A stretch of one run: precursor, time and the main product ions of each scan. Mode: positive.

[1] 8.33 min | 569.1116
Major (> 40 %)	105.0332 303.0504
Moderate (10–40 %)	249.0774 250.0767 304.0544
Minor (≤ 10 %)	85.0274 97.0281 106.0358 109.0305 123.0463 127.0381 145.0489 149.0952 205.1527 267.0890 305.0583 373.2005 509.6623

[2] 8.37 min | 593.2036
Major (> 40 %)	177.0533
Moderate (10–40 %)	149.0968 353.0790
Minor (≤ 10 %)	127.0693 145.0266 150.0940 178.0576 223.1317 224.1359 225.0747 241.1399 251.0928 325.1197 354.0956 399.1604 399.2613

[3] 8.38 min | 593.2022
Major (> 40 %)	177.0546
Moderate (10–40 %)	149.0992 353.0854 399.1770
Minor (≤ 10 %)	178.0625 252.0915 325.1287

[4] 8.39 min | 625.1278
Major (> 40 %)	177.0540
Moderate (10–40 %)	178.0535 287.0529
Minor (≤ 10 %)	145.0302 321.1102 325.2820 339.1007

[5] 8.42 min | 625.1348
Major (> 40 %)	177.0569
Moderate (10–40 %)	178.0550 287.0550 321.0907
Minor (≤ 10 %)	145.0284 339.1052 429.2031

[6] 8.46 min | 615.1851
Major (> 40 %)	149.0969 167.1065 287.0545
Moderate (10–40 %)	81.0701 121.1014 150.1011 288.0547 293.1398 311.1477 329.1625
Minor (≤ 10 %)	79.0490 91.0569 127.0338 139.1087 145.0507 168.1075 237.1066 289.0596 312.1575 329.0809 330.1614

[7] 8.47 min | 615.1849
Major (> 40 %)	149.0950 167.1073 287.0539
Moderate (10–40 %)	81.0700 150.1005 288.0570 293.1364 311.1477 329.1591
Minor (≤ 10 %)	82.0716 93.0675 97.0275 121.1004 139.1096 145.0497 149.1699 168.1076 289.0731 294.1464 312.1583 330.1595

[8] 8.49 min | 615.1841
Major (> 40 %)	149.0963 167.1068 287.0546
Moderate (10–40 %)	81.0693 121.0999 288.0580 293.1363 311.1476 329.1577
Minor (≤ 10 %)	111.0419 127.0375 139.1124 145.0502 150.1003 168.1118 294.1353 312.1486 330.1654

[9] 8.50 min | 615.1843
Major (> 40 %)	149.0964 167.1071 287.0549
Moderate (10–40 %)	81.0692 150.1009 288.0558 293.1389 311.1472 329.1609
Minor (≤ 10 %)	121.1011 139.1136 145.0501 168.1060 330.1612 597.1786

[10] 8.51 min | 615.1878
Major (> 40 %)	149.0958 167.1062 287.0537
Moderate (10–40 %)	81.0690 288.0526 293.1401 311.1512 329.1578
Minor (≤ 10 %)	93.0684 121.1047 139.1147 150.0982 168.1087 289.0538 294.1284 312.1515

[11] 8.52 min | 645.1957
Major (> 40 %)	149.0942 167.1047 317.0638
Moderate (10–40 %)	81.0682 121.1001 145.0469 150.0967 168.1070 293.1325 311.1497 318.0717 329.1561
Minor (≤ 10 %)	107.0890 139.1088 275.1210 279.0616 303.0500 312.1555 319.0624 330.1630 359.1137 627.2514

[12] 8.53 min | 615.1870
Major (> 40 %)	149.0962 167.1070 287.0556
Moderate (10–40 %)	81.0700 150.0969 288.0545 293.1391 311.1494 329.1584
Minor (≤ 10 %)	79.0539 91.0524 121.0980 127.0328 139.1158 168.1105 169.1321 283.1319 289.0612 294.1544 312.1538 313.1430 597.1871

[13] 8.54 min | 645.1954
Major (> 40 %)	149.0962 167.1061 317.0662
Moderate (10–40 %)	81.0696 121.0998 150.0990 293.1406 311.1476 318.0709 329.1579
Minor (≤ 10 %)	93.0691 122.1080 139.1127 145.0483 168.1103 294.1449 312.1438 330.1607

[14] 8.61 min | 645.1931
Major (> 40 %)	149.0956 167.1063 317.0651
Moderate (10–40 %)	81.0694 293.1389 311.1497 318.0648 329.1600
Minor (≤ 10 %)	79.0544 121.1001 139.1118 145.0498 150.0995 168.1100 294.1396 312.1514 330.1637

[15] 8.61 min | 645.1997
Major (> 40 %)	149.0954 167.1064 317.0640
Moderate (10–40 %)	81.0690 121.1004 168.1102 293.1353 311.1506 318.0685 329.1600
Minor (≤ 10 %)	93.0686 127.0391 139.1106 145.0511 150.0983 294.1393 312.1526 330.1673

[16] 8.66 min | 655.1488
Major (> 40 %)	191.0693
Moderate (10–40 %)	192.0742 303.0541 353.1115
Minor (≤ 10 %)	177.0519 219.0761 335.1109 335.1487 354.1199 492.1106

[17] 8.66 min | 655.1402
Major (> 40 %)	191.0707
Moderate (10–40 %)	303.0485 353.1198
Minor (≤ 10 %)	177.0602 192.0757 335.1060 339.1768

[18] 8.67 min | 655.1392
Major (> 40 %)	191.0697
Moderate (10–40 %)	192.0755 353.1200
Minor (≤ 10 %)	177.0461 303.0542 304.0452 335.1111

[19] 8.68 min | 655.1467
Major (> 40 %)	191.0694
Moderate (10–40 %)	192.0744 303.0481 353.1242
Minor (≤ 10 %)	304.0508 335.1110

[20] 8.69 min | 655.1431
Major (> 40 %)	191.0695
Moderate (10–40 %)	192.0715 303.0524 353.1220
Minor (≤ 10 %)	335.1129

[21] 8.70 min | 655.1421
Major (> 40 %)	191.0699
Moderate (10–40 %)	192.0721 353.1190
Minor (≤ 10 %)	303.0485 335.1140

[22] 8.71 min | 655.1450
Major (> 40 %)	191.0694
Moderate (10–40 %)	303.0477 353.1203
Minor (≤ 10 %)	192.0755 335.1094

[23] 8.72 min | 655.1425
Major (> 40 %)	191.0704
Moderate (10–40 %)	192.0754 303.0478
Minor (≤ 10 %)	335.1080 353.1222

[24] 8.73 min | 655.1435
Major (> 40 %)	191.0707
Moderate (10–40 %)	192.0738 353.1227
Minor (≤ 10 %)	303.0470 335.1124 353.1901

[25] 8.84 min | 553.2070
Major (> 40 %)	191.0706
Moderate (10–40 %)	192.0743 353.1194
Minor (≤ 10 %)	335.1104 354.1282

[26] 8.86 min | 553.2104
Major (> 40 %)	191.0706
Moderate (10–40 %)	192.0731 353.1226
Minor (≤ 10 %)	165.0943 209.0786 335.1178

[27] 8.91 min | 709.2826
Major (> 40 %)	167.0338 191.0699 305.1024
Moderate (10–40 %)	97.0285 192.0764 207.1336 259.1012 306.1059 323.1174
Minor (≤ 10 %)	168.0336 203.1129 208.1390 225.1564 288.1119 288.1581 305.2504 324.1131 511.2294 569.3314

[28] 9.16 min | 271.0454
Major (> 40 %)	153.0194
Moderate (10–40 %)	119.0502 119.0847 121.0284 163.0396
Minor (≤ 10 %)	67.0151 67.0617 68.9956 151.1092 153.0888 157.0932 163.1030 197.0670 225.0626 229.0500

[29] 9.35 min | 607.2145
Major (> 40 %)	191.0702
Moderate (10–40 %)	192.0758 367.1062 399.1647
Minor (≤ 10 %)	149.0950 265.1314 325.1188 368.1015 400.1641

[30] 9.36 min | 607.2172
Major (> 40 %)	191.0706
Moderate (10–40 %)	149.0932 192.0753
Minor (≤ 10 %)	95.0848 150.1085 177.0548 193.0769 223.1300 227.0363 324.1250 325.1350 367.1057 399.1617 441.1584 509.1241

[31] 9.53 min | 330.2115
Major (> 40 %)	315.0490
Moderate (10–40 %)	93.0701 105.0692 109.1010 121.0988 131.0828 135.1168 143.0868 147.1177 149.1345 157.1010 159.1169 175.1085 175.1490 189.1612 217.1559 235.1673 270.0512 271.0650 316.0610 317.0591
Minor (≤ 10 %)	173.1316

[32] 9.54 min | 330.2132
Major (> 40 %)	93.0695 105.0736 107.0838 121.0985 135.1149 149.0953 149.1327 157.1026 189.1606 199.1533 217.1603 235.1674 270.0482 315.0472 316.0583
Moderate (10–40 %)	109.1004 119.0847 147.1166 163.1122 173.1327 175.1112 175.1493

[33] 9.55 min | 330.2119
Major (> 40 %)	93.0712 133.1029 135.1160 147.1163 149.1311 157.1009 163.1131 175.1132 189.1628 217.1583 235.1671 315.0594 316.0556
Moderate (10–40 %)	81.0699 105.0673 107.0846 109.1023 121.1006 161.0926 181.1249 207.1807 270.0462

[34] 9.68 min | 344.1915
Major (> 40 %)	147.1168 203.1433
Moderate (10–40 %)	83.0472 101.0592 121.1006 145.1016 161.1322 204.1442 205.1557 207.1350 221.1476 231.1373 249.1485
Minor (≤ 10 %)	119.0829 133.1057 135.1194 148.1213 187.1508 189.0900 208.1439 213.1285 232.1376

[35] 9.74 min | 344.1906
Major (> 40 %)	147.1179 203.1425
Moderate (10–40 %)	121.0990 133.1003 145.1019 161.1311 204.1480 205.1532 207.1389 221.1541 231.1354
Minor (≤ 10 %)	101.0583 119.0837 146.1047 148.1240 171.1061 185.1336 187.1503 189.0910 206.1575 232.1400 263.1626

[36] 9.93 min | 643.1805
Major (> 40 %)	261.1154 301.0719 307.1188 343.1324
Moderate (10–40 %)	119.0891 262.1132 302.0749 325.1266 344.1422
Minor (≤ 10 %)	147.0510 147.0814 149.1018 258.0530 264.1995 307.1958 308.1213

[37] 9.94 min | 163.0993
Major (> 40 %)	107.0492
Moderate (10–40 %)	79.0529 105.0679 108.0549
Minor (≤ 10 %)	91.0528 95.0469

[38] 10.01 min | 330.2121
Major (> 40 %)	175.1106 189.1620 217.1584 235.1707
Moderate (10–40 %)	81.0679 107.0854 109.1009 123.1155 125.0956 133.1029 147.1132 149.1289 157.1052 161.0953 190.1628 199.1515 207.1733
Minor (≤ 10 %)	105.0709 119.0837 218.1588 295.1917 316.0655

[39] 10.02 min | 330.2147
Major (> 40 %)	189.1644 217.1573 235.1687
Moderate (10–40 %)	111.0795 119.0846 123.1179 125.0935 133.1014 147.1139 148.1198 159.1203 173.1303 175.1103 177.1246 190.1676 199.1468 207.1749 218.1636 316.0604
Minor (≤ 10 %)	149.1335 165.1245 236.1758

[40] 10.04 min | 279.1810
Major (> 40 %)	145.1006 159.1168
Moderate (10–40 %)	71.0497 79.0528 81.0700 93.0716 95.0857 105.0704 107.0852 109.1026 119.0851 121.0648 121.0991 131.0853 133.1012 135.1171 160.1206 191.1800 201.1628 202.1651 219.1761
Minor (≤ 10 %)	163.1066

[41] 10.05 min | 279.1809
Major (> 40 %)	145.1025 159.1161
Moderate (10–40 %)	81.0700 93.0684 95.0839 105.0703 107.0866 109.1004 121.1016 131.0826 135.1174 160.1198 161.1317 175.1466 191.1787 201.1640 219.1760
Minor (≤ 10 %)	71.0487 83.0841 119.0882 133.1030 163.1104

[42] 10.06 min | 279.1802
Major (> 40 %)	145.1006 159.1170
Moderate (10–40 %)	81.0684 93.0706 95.0848 105.0689 107.0855 109.1016 119.0854 121.1037 131.0838 133.1002 135.1174 157.1046 160.1187 161.1359 191.1774 201.1648 219.1732
Minor (≤ 10 %)	91.0539 146.1061 149.1322

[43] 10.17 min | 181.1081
Major (> 40 %)	93.0695 95.0863 107.0854 121.0996 135.1154
Moderate (10–40 %)	77.0369 79.0521 81.0708 91.0542 105.0716 111.0471 111.0762 119.0869 121.0639 139.0777 163.1095
Minor (≤ 10 %)	67.0531 69.0332 94.0699 97.0624 108.0867 123.0758

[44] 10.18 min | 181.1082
Major (> 40 %)	93.0694 107.0848 121.1004 135.1170
Moderate (10–40 %)	67.0559 69.0698 77.0368 79.0536 81.0698 91.0541 95.0857 105.0701 111.0458 111.0789 119.0858 121.0649 145.1006 163.1109
Minor (≤ 10 %)	97.0651 125.0593 136.1193 139.0758

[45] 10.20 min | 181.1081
Major (> 40 %)	93.0704 107.0851 121.1011 135.1172
Moderate (10–40 %)	67.0544 77.0392 79.0544 81.0707 91.0546 95.0859 105.0707 119.0872 121.0655 145.1035 163.1113
Minor (≤ 10 %)	69.0698 94.0708 108.0872 109.1030 136.1199 139.0750 148.0884

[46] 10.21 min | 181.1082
Major (> 40 %)	91.0542 93.0698 95.0850 107.0853 121.0988 135.1160
Moderate (10–40 %)	67.0537 69.0698 77.0385 79.0540 81.0698 105.0705 108.0878 119.0850 121.0639 139.0749 145.1013 163.1118
Minor (≤ 10 %)	94.0730 97.0654 111.0461 125.0585

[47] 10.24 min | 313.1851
Major (> 40 %)	93.0691 147.1184 149.1326 189.1638 199.1458 217.1600
Moderate (10–40 %)	81.0707 105.0697 107.0854 109.0594 119.0867 121.1001 123.1170 133.1038 150.1415 157.0981 159.1181 161.1322 175.1095 175.1470 208.1725 235.1713

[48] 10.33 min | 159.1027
Major (> 40 %)	91.0551 105.0707 129.0692
Moderate (10–40 %)	106.0755 115.0550 116.0598 117.0677 119.0828 130.0750 131.0865 143.0910 144.0939
Minor (≤ 10 %)	67.0552 77.0376 79.0554 92.0544 103.0527 128.0615 132.0911 142.0752 145.0984 157.0973

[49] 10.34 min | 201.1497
Major (> 40 %)	131.0848 159.1166
Moderate (10–40 %)	91.0565 105.0699 117.0673 119.0855 129.0685 133.1024 144.0919 145.1001 160.1224
Minor (≤ 10 %)	69.0708 79.0536 81.0701 93.0696 107.0855 143.0836 146.1046 157.1012 158.1118 171.1164 173.1286

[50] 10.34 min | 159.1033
Major (> 40 %)	105.0691 129.0699 130.0764 131.0851 144.0928
Moderate (10–40 %)	79.0546 91.0554 103.0543 115.0530 116.0614 117.0695 119.0861 128.0608 142.0784 143.0829
Minor (≤ 10 %)	77.0370 106.0732 131.1467 132.0889 141.0663 145.0944 157.1025

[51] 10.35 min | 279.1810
Major (> 40 %)	85.0645 159.1166
Moderate (10–40 %)	160.1198 201.1639
Minor (≤ 10 %)	105.0697 119.0849 121.1002 131.0851 133.1022 145.0996 161.1310 163.1108 175.1476 177.1264 202.1661 219.1725

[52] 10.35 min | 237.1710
Major (> 40 %)	85.0652 105.0695 159.1172
Moderate (10–40 %)	69.0682 81.0696 91.0525 93.0679 95.0859 107.0869 109.1016 117.0679 119.0862 121.1048 131.0871 133.0996 135.1189 145.1019 147.1157 160.1211 161.1331 175.1444 192.1169

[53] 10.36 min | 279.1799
Major (> 40 %)	85.0643 159.1165
Moderate (10–40 %)	160.1198 201.1629
Minor (≤ 10 %)	105.0713 107.0850 119.0858 121.1002 131.0851 133.1006 145.1011 161.1321 163.1118 175.1465 177.1250 177.1611 202.1684 219.1752

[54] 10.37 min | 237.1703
Major (> 40 %)	159.1171
Moderate (10–40 %)	69.0701 81.0693 85.0638 91.0509 93.0698 95.0839 105.0691 107.0849 111.0781 119.0853 121.1035 131.0879 133.0999 145.1009 157.0956 161.1335 175.1481 192.1151
Minor (≤ 10 %)	79.0519 109.1011 147.1145

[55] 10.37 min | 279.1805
Major (> 40 %)	85.0647 159.1170
Moderate (10–40 %)	160.1187 161.1314 201.1636
Minor (≤ 10 %)	95.0877 105.0698 107.0854 119.0862 121.1029 131.0854 133.1004 145.1020 163.1125 175.1464 177.1275 177.1627 202.1665 219.1741

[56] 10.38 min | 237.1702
Major (> 40 %)	85.0639 119.0859 131.0854 133.0976 159.1161
Moderate (10–40 %)	67.0532 81.0732 91.0542 93.0678 95.0858 105.0728 106.0749 107.0877 117.0670 121.1002 144.0929 145.1009 147.1151 160.1196 161.1334 192.1152 201.1658

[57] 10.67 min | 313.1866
Major (> 40 %)	147.1159 189.1629
Moderate (10–40 %)	85.0655 105.0695 107.0851 113.0610 119.0858 121.1045 123.1188 133.1042 149.1311 175.1091 190.1652 217.1578 235.1690
Minor (≤ 10 %)	81.0678 151.1099 157.1032 161.1295 175.1481 177.1319 236.1709

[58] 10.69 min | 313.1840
Major (> 40 %)	189.1636
Moderate (10–40 %)	105.0715 113.0623 119.0855 123.1156 133.1003 147.1147 175.1457 190.1684 217.1567 235.1697
Minor (≤ 10 %)	85.0667 95.0878 107.0864 121.1000 135.1136 145.1008 149.1296 151.1109 157.1012 161.1297 175.1116

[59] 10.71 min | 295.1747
Major (> 40 %)	147.1167 189.1627
Moderate (10–40 %)	81.0699 105.0712 107.0844 119.0872 121.0986 123.1164 133.1003 135.1134 173.1305 190.1667 217.1543 235.1683
Minor (≤ 10 %)	85.0637 95.0840 113.0604 131.0809 145.0994 149.0927 175.1459 199.1497

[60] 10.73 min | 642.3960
Major (> 40 %)	295.1894 313.2004
Moderate (10–40 %)	235.1686 296.1919 314.2039
Minor (≤ 10 %)	189.1661 236.1724 330.2311

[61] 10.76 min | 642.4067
Major (> 40 %)	295.1888 313.2006
Moderate (10–40 %)	235.1721 314.2055
Minor (≤ 10 %)	123.1079 217.1579 236.1709 296.1938 315.1935 330.2332

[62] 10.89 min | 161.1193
Major (> 40 %)	91.0553 105.0709 117.0702 119.0871
Moderate (10–40 %)	79.0541 93.0692 103.0532 104.0607 115.0524 118.0752 120.0866 131.0851 133.0994
Minor (≤ 10 %)	77.0419 92.0553 106.0741 116.0594 129.0708 130.0763 132.0943 145.0990

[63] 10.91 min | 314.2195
Major (> 40 %)	161.1316
Moderate (10–40 %)	119.0846 135.1157 137.1312 159.1163 162.1335 177.1238 191.1795
Minor (≤ 10 %)	105.0673 121.1007 131.0814 137.0965 145.1011 175.1428 175.1721 177.1671 179.1475 180.1546 190.1642 219.1745 235.1732 237.1825

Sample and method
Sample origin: Eremophila delisseri
MS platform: micrOTOF-Q II
Phylogenetic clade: h3
Material: leaf extract
Setting: eremean
Study: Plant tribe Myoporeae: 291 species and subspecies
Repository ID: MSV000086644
